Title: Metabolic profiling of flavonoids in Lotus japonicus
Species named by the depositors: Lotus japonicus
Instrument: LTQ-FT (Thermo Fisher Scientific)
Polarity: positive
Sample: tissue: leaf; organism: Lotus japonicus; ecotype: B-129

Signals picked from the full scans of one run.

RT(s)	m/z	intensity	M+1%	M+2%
1145	422.1678	4.6e4	-	-
1145	868.3930	2.7e4	-	-
1145	268.1246	2.3e4	-	-
1145	940.4766	2.2e4	-	-
1145	378.0314	2.0e4	-	-
1146	557.1777	6.5e4	-	-
1146	809.2867	5.5e4	77	-
1146	552.1758	4.5e4	-	-
1146	250.2104	4.5e4	-	-
1146	681.2324	3.7e4	84	-
1146	409.1428	3.6e4	-	-
1146	421.6230	2.9e4	-	-
1146	543.1797	2.2e4	-	-
1146	581.1439	2.0e4	-	-
1146	519.1992	2.0e4	-	-
1147	551.1764	5.7e4	-	-
1147	420.6245	4.8e4	-	-
1147	270.6032	3.9e4	23	-
1147	676.7374	2.4e4	-	-
1147	934.8437	2.4e4	-	-
1147	287.0738	2.2e4	-	-
1148	486.2108	4.3e4	22	-
1148	545.6774	4.2e4	-	-
1148	508.1929	3.2e4	-	-
1148	283.0994	7.6e4	-	-
1148	543.2092	3.1e4	-	-
1148	267.2371	2.8e4	-	-
1150	680.7305	4.5e4	-	-
1150	1118.7309	2.6e4	-	-
1150	552.6780	2.5e4	-	-
1150	295.2686	5.2e4	-	-
1150	939.9748	2.3e4	76	-
1151	376.0344	2.1e4	-	-
1152	603.1745	2.4e4	-	-
1152	355.1516	2.1e4	-	-
1153	252.2180	8.3e4	-	-
1153	569.7349	5.7e4	54	-
1153	699.2889	3.1e4	64	-
1153	370.0304	2.2e4	-	-
1154	1123.6860	1.1e5	70	-
1154	368.0335	3.5e4	-	-
1154	277.1361	2.2e4	-	-
1155	440.1812	3.9e4	54	-
1156	310.6274	3.2e4	-	-
1156	361.1410	3.0e4	-	-
1157	354.0524	3.4e4	-	-
1158	250.2104	4.1e4	-	-
1159	606.2399	6.4e4	23	-
1161	382.1724	5.3e4	16	-
1162	342.1772	1.0e5	11	-
1162	671.2767	2.2e4	-	-
1163	347.1326	9.0e4	13	-
1165	252.2179	7.7e4	-	-
1167	623.1831	3.5e4	25	-
1167	267.2370	2.4e4	-	-
1167	470.3593	2.1e4	-	-
1171	277.1402	7.9e4	-	-
1171	377.0432	6.3e4	-	-
1173	252.2180	8.5e4	12	-
1173	501.2079	4.8e4	18	-
1174	250.2104	4.2e4	-	-
1174	368.0335	2.4e4	-	-
1174	291.0709	2.2e4	-	-
1175	279.0875	6.1e4	-	-
1175	603.1749	2.5e4	-	-
1175	287.0737	2.3e4	-	-
1175	378.0314	2.1e4	-	-
1176	305.1719	8.7e4	-	-
1176	416.6276	5.9e4	45	-
1176	260.1111	5.1e4	-	-
1176	868.3941	4.9e4	-	-
1176	531.2006	2.3e4	-	-
1176	814.9932	2.1e4	34	102
1177	420.6247	6.8e4	-	-
1177	572.1334	2.9e4	-	-
1178	681.2332	9.1e4	-	-
1178	270.6021	7.3e4	24	-
1178	421.6233	3.5e4	-	-
1178	301.1407	3.3e4	-	-
1179	541.1918	1.2e5	16	-
1179	809.3190	4.8e4	69	-
1179	798.8087	4.6e4	-	-
1179	811.7880	3.8e4	60	-
1179	269.0980	3.6e4	-	-
1179	667.7321	3.0e4	-	-
1179	869.3961	2.5e4	-	-
1179	298.0701	1.3e5	-	-
1179	538.1837	5.2e4	58	-
1179	543.2103	5.0e4	-	-
1179	804.7855	3.5e4	-	-
1179	935.3469	3.2e4	-	-
1179	541.1840	2.9e4	-	-
1179	540.1919	2.5e4	-	-
1179	790.8113	2.5e4	-	-
1179	1057.4218	2.3e4	-	-
1180	270.6026	9.0e4	19	-
1180	530.2066	4.6e4	59	-
1180	1056.9184	4.0e4	-	-
1180	260.1092	3.6e4	-	-
1180	940.8427	2.2e4	-	-
1180	550.1666	2.1e4	-	-
1180	549.6794	2.1e4	-	-
1180	422.1608	2.0e4	-	-
1181	810.2876	8.7e4	-	-
1181	926.8592	3.8e4	96	-
1181	1167.4979	2.4e4	-	-
1181	519.1896	2.0e4	-	-
1182	551.6789	1.2e5	-	-
1182	547.6856	2.4e4	-	-
1182	800.3134	2.4e4	74	-
1182	797.2786	2.0e4	84	-
1183	301.1408	8.1e4	-	-
1183	268.1246	5.5e4	-	-
1183	538.2549	3.3e4	-	-
1183	677.2396	3.1e4	-	-
1183	1046.4573	2.6e4	-	-
1184	520.2115	9.8e4	-	-
1184	522.2294	5.7e4	-	-
1184	538.1839	5.5e4	-	-
1184	681.2769	3.6e4	-	-
1184	1037.9437	3.2e4	82	-
1184	545.1839	3.1e4	-	-
1184	439.1946	2.5e4	-	-
1185	938.8421	4.5e4	82	-
1185	269.0985	3.9e4	-	-
1185	790.3087	2.6e4	-	-
1185	939.3742	2.1e4	-	-
1186	940.3445	2.9e4	-	-
1186	320.1469	2.7e4	-	-
1186	1054.4682	2.4e4	-	-
1187	259.6089	1.3e5	42	-
1187	268.1251	5.0e4	-	-
1187	306.1756	4.9e4	-	-
1187	1037.4412	3.9e4	-	-
1187	357.1677	3.0e4	-	-
1187	279.1450	2.3e4	-	-
1187	583.1931	2.1e4	-	-
1187	541.7055	2.0e4	-	-
1187	810.7881	7.0e4	88	-
1187	682.2328	5.4e4	44	-
1187	547.1853	5.2e4	-	-
1187	1045.9538	3.2e4	-	-
1187	269.0994	3.1e4	-	-
1187	935.8481	2.6e4	-	-
1187	674.7380	2.5e4	-	-
1187	679.7632	2.1e4	-	-
1188	270.6025	8.7e4	-	-
1188	270.6034	7.2e4	-	-
1188	1056.4144	4.8e4	-	-
1188	661.2567	3.6e4	-	-
1188	940.8434	3.2e4	-	-
1188	332.1722	2.2e4	-	-
1189	271.1893	1.3e5	-	-
1189	250.2104	4.6e4	-	-
1189	520.2031	2.9e4	-	-
1189	806.7948	2.6e4	-	-
1189	927.8617	2.2e4	-	-
1189	812.2892	2.1e4	-	-
1190	681.7316	8.5e4	-	-
1190	557.1782	7.1e4	-	-
1190	670.7586	6.9e4	52	-
1190	934.8454	4.1e4	-	-
1190	422.1250	2.2e4	-	-
1190	322.2965	2.0e4	-	-
1191	809.7893	9.4e4	-	-
1191	680.7310	9.3e4	-	-
1191	660.7550	5.2e4	-	-
1191	376.0343	2.2e4	-	-
1192	541.1920	1.1e5	22	-
1192	298.0701	1.0e5	-	-
1192	675.2313	7.6e4	-	-
1192	659.7606	3.1e4	-	-
1192	270.5997	3.0e4	-	-
1192	519.1901	2.6e4	31	-
1192	609.1925	2.2e4	-	-
1193	805.7921	8.5e4	-	-
1193	563.1866	5.3e4	-	-
1193	940.4774	3.1e4	-	-
1193	417.1892	2.5e4	-	-
1195	545.6778	7.9e4	-	-
1195	421.6231	4.1e4	-	-
1195	603.1749	2.8e4	-	-
1195	417.1293	2.6e4	-	-
1195	543.1796	2.6e4	-	-
1195	421.1265	2.6e4	-	-
1196	422.6224	2.9e4	-	-
1196	1118.7300	2.4e4	-	-
1197	267.2371	2.2e4	-	-
1198	279.0875	6.8e4	-	-
1198	291.0709	2.9e4	-	-
1198	368.0334	2.8e4	-	-
1198	814.9930	2.2e4	-	-
1198	376.0343	2.1e4	-	-
1198	572.1331	4.5e4	-	-
1198	287.0738	2.4e4	-	-
1198	1119.7352	2.1e4	-	-
1199	295.2685	5.0e4	-	-
1199	354.0524	2.7e4	-	-
1200	355.1515	3.1e4	-	-
1203	252.2179	8.0e4	-	-
